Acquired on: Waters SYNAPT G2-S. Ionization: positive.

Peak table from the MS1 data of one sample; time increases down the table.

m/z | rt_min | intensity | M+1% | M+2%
564.257 | 11.86 | 7.5e2 | - | -
560.236 | 11.86 | 4.6e2 | - | -
907.252 | 11.87 | 6.3e2 | - | -
443.299 | 11.87 | 4.5e2 | - | -
326.373 | 11.87 | 7.5e2 | - | -
537.261 | 11.87 | 6.5e2 | - | -
200.089 | 11.87 | 5.3e2 | - | -
761.210 | 11.87 | 5.1e2 | - | -
462.203 | 11.87 | 4.6e2 | - | -
503.209 | 11.88 | 4.5e2 | - | -
240.229 | 11.88 | 8.8e2 | - | -
275.102 | 11.88 | 5.2e2 | - | -
489.187 | 11.88 | 5.0e2 | - | -
440.200 | 11.88 | 4.9e2 | - | -
163.040 | 11.88 | 5.1e2 | - | -
559.240 | 11.89 | 6.1e2 | - | -
467.228 | 11.89 | 5.8e2 | - | -
564.261 | 11.89 | 5.4e2 | - | -
164.918 | 11.89 | 4.4e2 | - | -
832.217 | 11.89 | 8.0e2 | - | -
537.263 | 11.89 | 7.2e2 | 41 | -
374.335 | 11.91 | 5.0e2 | - | -
557.229 | 11.91 | 4.5e2 | - | -
430.152 | 11.91 | 7.7e2 | - | -
643.256 | 11.91 | 4.6e2 | - | -
364.137 | 11.92 | 6.0e2 | - | -
272.091 | 11.92 | 6.1e2 | - | -
180.101 | 11.92 | 5.6e2 | - | -
452.201 | 11.92 | 5.4e2 | - | -
909.241 | 11.93 | 5.2e2 | - | -
621.279 | 11.93 | 4.7e2 | - | -
556.232 | 11.93 | 4.5e2 | - | -
752.226 | 11.93 | 7.8e2 | - | -
230.245 | 11.93 | 4.9e2 | - | -
375.094 | 11.95 | 7.4e2 | - | -
980.257 | 11.95 | 4.8e2 | - | -
471.175 | 11.95 | 6.4e2 | - | -
309.005 | 11.95 | 5.3e2 | - | -
236.089 | 11.95 | 4.9e2 | - | -
714.295 | 11.95 | 4.5e2 | - | -
